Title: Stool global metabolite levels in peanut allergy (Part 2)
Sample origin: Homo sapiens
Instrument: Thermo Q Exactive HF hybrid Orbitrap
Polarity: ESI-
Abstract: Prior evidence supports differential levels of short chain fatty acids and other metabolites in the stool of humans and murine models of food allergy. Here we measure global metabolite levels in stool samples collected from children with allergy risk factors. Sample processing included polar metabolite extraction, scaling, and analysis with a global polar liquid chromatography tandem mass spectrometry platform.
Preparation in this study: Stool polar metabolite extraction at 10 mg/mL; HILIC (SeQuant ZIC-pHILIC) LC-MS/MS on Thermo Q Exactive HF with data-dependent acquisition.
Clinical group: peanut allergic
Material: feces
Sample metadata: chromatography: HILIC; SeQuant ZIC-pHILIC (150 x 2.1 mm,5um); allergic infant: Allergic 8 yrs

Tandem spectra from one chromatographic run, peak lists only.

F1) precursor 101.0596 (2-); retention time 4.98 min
10-100%: [101.0598]
0-10%: [56.9948; 60.9918; 80.6257; 84.3282; 80.6203; 84.3338; 84.3535; 77.1619; 80.6447; 77.1514; 64.4180; 107.8810; 68.9928; 70.8628; 77.1570; 96.2268; 54.1283]

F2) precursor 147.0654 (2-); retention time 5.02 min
10-100%: [147.0656; 71.0492]
0-10%: [129.0538; 99.0435]

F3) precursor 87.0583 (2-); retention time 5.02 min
10-100%: [87.0442]

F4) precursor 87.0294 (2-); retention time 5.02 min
10-100%: [87.0442]

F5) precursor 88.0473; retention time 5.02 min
10-100%: [88.0475]
0-10%: [70.9244; 71.0356; 58.9330]

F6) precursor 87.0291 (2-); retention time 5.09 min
10-100%: [87.0442]

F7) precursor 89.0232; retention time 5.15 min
10-100%: [89.0234]
0-10%: [71.0125; 58.9301]

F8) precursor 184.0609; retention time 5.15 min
10-100%: [184.0612; 140.0709]
0-10%: [96.0445; 166.0505; 84.0443; 98.0600; 70.0286; 69.0333; 83.0491; 98.0236]

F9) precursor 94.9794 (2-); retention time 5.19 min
10-100%: [76.9690; 94.9796]

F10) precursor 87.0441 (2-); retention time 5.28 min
10-100%: [87.0442]

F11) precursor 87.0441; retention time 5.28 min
10-100%: [87.0441]

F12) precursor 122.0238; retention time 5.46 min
10-100%: [122.0236]
0-10%: [78.0333; 107.8685; 101.1011; 58.9298; 113.0744; 96.9042; 73.8998; 94.0284; 67.9715; 97.0017; 74.0165; 90.8945]

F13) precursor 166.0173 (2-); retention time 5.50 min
10-100%: [166.0175; 79.9563]
0-10%: [80.9640; 122.0685; 138.0554; 120.0526; 122.0599]

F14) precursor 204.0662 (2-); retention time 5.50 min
10-100%: [204.0665; 158.0605; 186.0558; 116.0496]
0-10%: [130.0655; 142.0655; 128.0496; 72.9920; 144.0439; 132.0442; 77.2171; 121.7799; 133.1912; 107.8750; 77.1547]

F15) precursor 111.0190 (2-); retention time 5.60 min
10-100%: [111.0190]
0-10%: [87.3241; 83.4751; 121.7880; 79.7339; 96.0519; 91.4315; 100.6838; 101.1147; 83.4024; 76.3657; 73.1290; 91.5352; 76.1476; 58.9368; 106.2598; 83.2198; 79.5696]

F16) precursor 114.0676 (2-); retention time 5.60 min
10-100%: [127.0756; 220.3978; 71.0125; 85.0282; 133.3240; 79.6177; 107.8721; 83.4753; 141.0906; 76.3630; 87.2342; 95.8799; 73.1509; 139.7862; 183.7247; 83.4468; 70.6921; 83.2621]

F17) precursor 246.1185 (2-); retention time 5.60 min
10-100%: [246.1179; 224.1236; 59.0128; 389.2341; 130.0865; 215.1184; 237.1134; 433.2244]
0-10%: [224.6243; 300.3295; 293.1750; 217.1583; 109.0644; 389.1790; 57.0333; 111.0437; 155.1458; 287.1992]

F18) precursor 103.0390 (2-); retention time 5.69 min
10-100%: [103.0391; 57.0335]
0-10%: [101.0234; 77.1535; 85.0281; 80.6054; 77.1582]

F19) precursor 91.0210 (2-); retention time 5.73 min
10-100%: [74.9898; 93.0004; 91.0211; 59.9662]
0-10%: [75.9612]

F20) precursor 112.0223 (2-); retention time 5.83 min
10-100%: [112.0227]
0-10%: [96.2198; 97.2331; 107.8762; 80.6168; 77.2851; 92.6583; 88.3191; 77.2404; 84.3523; 77.2600; 84.3204; 97.2544; 88.2567; 64.4117; 84.4263; 72.6377; 65.3041]

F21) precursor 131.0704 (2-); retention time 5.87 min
10-100%: [131.0706; 85.0648; 71.0491]
0-10%: [113.0599; 57.0333; 129.0548; 87.0802; 77.9383; 86.3586; 83.7342; 91.9054; 83.6291; 83.7915; 76.6123; 83.8266; 121.7786; 80.1409; 58.9329]

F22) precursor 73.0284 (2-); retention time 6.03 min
10-100%: [73.0285]
0-10%: [70.6941; 77.0439; 77.0317; 77.0388]

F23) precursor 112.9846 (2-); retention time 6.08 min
10-100%: [68.9947]
0-10%: [112.9840]

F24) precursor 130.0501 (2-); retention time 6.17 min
10-100%: [74.0237; 130.0500]
0-10%: [133.3277; 86.0599; 96.2184; 121.7771; 77.9371; 87.8775; 89.0064; 70.0923; 54.6605; 64.4108; 133.3389; 107.8681; 68.7138; 54.1230; 74.7155; 68.7055]

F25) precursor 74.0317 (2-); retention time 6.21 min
10-100%: [74.0318]
0-10%: [86.3648; 80.5945; 77.2229; 84.2449]

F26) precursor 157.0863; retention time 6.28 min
10-100%: [157.0865; 157.1225]

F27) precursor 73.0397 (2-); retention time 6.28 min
10-100%: [73.0285]

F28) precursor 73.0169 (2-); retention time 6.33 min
10-100%: [73.0285]

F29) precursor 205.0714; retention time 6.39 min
10-100%: [147.0292; 205.0719; 87.0078; 131.0342; 127.0392; 187.0610; 83.0490]
0-10%: [87.0440; 57.0334; 72.9919; 85.0283; 59.0126; 129.0188; 69.0334; 73.0285]

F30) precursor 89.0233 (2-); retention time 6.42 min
10-100%: [89.0234]
0-10%: [87.0073; 86.3519; 80.8489; 77.3732; 52.6020; 71.1028; 70.6886; 58.9273; 84.6177; 77.4152; 77.3686; 84.5644; 107.8632; 71.0576; 96.2115; 102.3804; 71.0128]

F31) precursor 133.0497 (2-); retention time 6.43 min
10-100%: [133.0499; 71.0128; 87.0078; 89.0235]
0-10%: [87.0437; 96.2205; 121.7784; 77.4480; 74.1308; 80.9260; 84.6254; 77.3899; 80.8690; 77.7571; 59.0124; 84.6485; 113.7914; 52.3556]

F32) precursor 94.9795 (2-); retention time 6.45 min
10-100%: [76.9690; 94.9797]

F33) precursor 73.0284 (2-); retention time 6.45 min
10-100%: [73.0285]

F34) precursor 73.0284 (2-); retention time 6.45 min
10-100%: [73.0285]

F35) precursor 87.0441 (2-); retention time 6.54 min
10-100%: [87.0442]
0-10%: [77.2960; 77.3491; 77.3998; 97.2903; 84.4801; 84.5544; 77.3657; 74.1042; 80.8379; 77.3613; 74.1084; 58.9335; 77.2913; 80.8429; 71.0753; 102.8083; 77.3384]

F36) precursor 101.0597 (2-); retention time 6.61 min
10-100%: [101.0598; 56.9947; 60.9919]
0-10%: [107.8697; 77.4572; 86.3549; 84.6220; 119.6700; 84.6642; 95.6135; 97.1464; 68.2164; 80.7337; 93.1902; 77.4062]

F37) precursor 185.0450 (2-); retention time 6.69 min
10-100%: [185.0452; 167.0345; 125.0236; 111.0079; 99.0441; 113.0234; 142.0617; 85.0285; 143.0344; 59.0126; 123.0443; 55.0179]
0-10%: [87.0076; 141.0549; 83.0127; 57.0334; 98.0109; 141.0186]

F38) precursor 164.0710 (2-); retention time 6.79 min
10-100%: [164.0712; 147.0445; 72.0081]
0-10%: [120.0447]

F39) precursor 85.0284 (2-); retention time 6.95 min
10-100%: [55.0179; 85.0287; 57.0335; 70.6936; 77.0788; 88.2067; 77.0737; 73.8816; 80.5415; 80.5289; 97.0823; 97.0030; 80.5363; 58.9326; 77.1008; 97.0662; 73.5168; 67.7435]

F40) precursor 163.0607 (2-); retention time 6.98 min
10-100%: [163.0608; 133.0499; 75.0076]
0-10%: [145.0498; 59.0128; 73.0284; 115.0385; 87.0073; 105.0179; 135.0290; 75.0436; 155.6881; 96.2168; 183.9321; 61.0282; 84.6849; 77.4863; 77.4601]

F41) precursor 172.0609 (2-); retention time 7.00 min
10-100%: [172.0611; 84.0445; 128.0708]
0-10%: [126.0551; 110.0600; 133.4816]

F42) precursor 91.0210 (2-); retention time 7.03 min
10-100%: [74.9898; 93.0004; 91.0212; 59.9662]
0-10%: [75.9612; 59.0126]

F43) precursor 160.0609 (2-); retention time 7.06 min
10-100%: [74.0237; 116.0346; 160.0613; 98.0238; 70.0288; 116.0491]
0-10%: [98.0602; 72.0441; 59.0125; 57.0332]

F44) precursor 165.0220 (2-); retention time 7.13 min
10-100%: [148.0479; 165.0224; 101.0235; 72.9921; 149.9987; 72.0081]
0-10%: [91.0391; 73.0113; 147.0443; 79.9564; 87.0077; 76.9685; 63.9607; 149.0087; 114.9845; 59.0122]

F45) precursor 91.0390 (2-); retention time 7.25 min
10-100%: [74.9898; 93.0004; 59.0128; 59.9662]
0-10%: [75.9611; 72.9917; 58.0048; 71.0126]

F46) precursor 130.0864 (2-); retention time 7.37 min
10-100%: [130.0865]
0-10%: [96.2263; 133.2596]

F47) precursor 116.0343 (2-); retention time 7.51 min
10-100%: [74.0238; 116.0346; 72.0440]
0-10%: [80.1899; 76.7426; 83.8751; 73.5083; 96.2279; 87.8265; 80.1848; 87.8203; 76.7377; 76.7554; 76.6051; 83.8325; 58.9357; 83.8807]

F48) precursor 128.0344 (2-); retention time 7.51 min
10-100%: [128.0345]
0-10%: [70.6964; 76.6717; 76.6668; 138.5658; 86.3653; 77.9415; 96.2262; 101.3651; 87.6158; 83.5660; 133.4899; 118.5686; 80.1743; 107.8767; 76.5680; 54.1266; 83.8551]

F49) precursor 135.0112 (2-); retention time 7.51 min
10-100%: [63.9612; 76.9689; 79.9562; 133.1927; 73.0286; 77.2109; 77.2156; 77.3436; 86.3544; 96.2150; 92.7853; 58.9311; 84.3072; 80.8211; 50.5797; 135.0116; 124.8599; 88.5798]

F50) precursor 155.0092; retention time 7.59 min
10-100%: [111.0191]
0-10%: [155.0095; 59.0128]

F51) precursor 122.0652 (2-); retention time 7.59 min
10-100%: [77.1264; 96.2224; 133.1115; 84.2953; 74.0139; 54.1254; 92.5124; 88.2940; 77.4509; 133.5938; 50.1178; 97.1108; 84.4952; 92.5273; 80.9373; 63.2740; 71.1048; 84.6654]

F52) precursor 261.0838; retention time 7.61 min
10-100%: [61.9873; 198.0884]
0-10%: [130.0862]

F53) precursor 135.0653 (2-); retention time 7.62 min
10-100%: [73.0285; 59.0125; 87.0439; 135.0649; 133.3956; 57.0333; 117.0546; 77.4049; 103.0386; 84.6583; 71.0124; 85.0284; 77.4264; 69.0329; 88.6067; 77.4206; 77.5942; 68.2622]

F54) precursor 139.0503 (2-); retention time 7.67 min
10-100%: [95.0605; 139.0506; 121.0399; 80.0370]

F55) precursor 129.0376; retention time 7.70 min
10-100%: [129.0381]
0-10%: [83.0319]

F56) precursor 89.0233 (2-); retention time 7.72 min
10-100%: [89.0234]
0-10%: [71.0125; 77.9377; 83.9627; 59.0126; 87.0076; 84.0661; 54.1245; 107.8739; 96.2190; 83.7095; 76.8057; 80.0713; 80.7500; 80.4128; 58.9321; 76.6111; 59.0345]

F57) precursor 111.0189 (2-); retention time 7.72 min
10-100%: [111.0190]
0-10%: [80.0413; 76.6025; 83.6254; 70.6942; 83.7267; 86.3616; 77.9388; 87.5527; 69.5869; 73.5537; 61.5459; 60.8271]

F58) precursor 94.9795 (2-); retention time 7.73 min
10-100%: [76.9690; 94.9796]
0-10%: [80.0368]

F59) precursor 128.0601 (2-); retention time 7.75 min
10-100%: [82.0289]

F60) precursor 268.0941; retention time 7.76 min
10-100%: [128.0345; 139.0506; 95.0605]
0-10%: [80.0368; 121.0395]
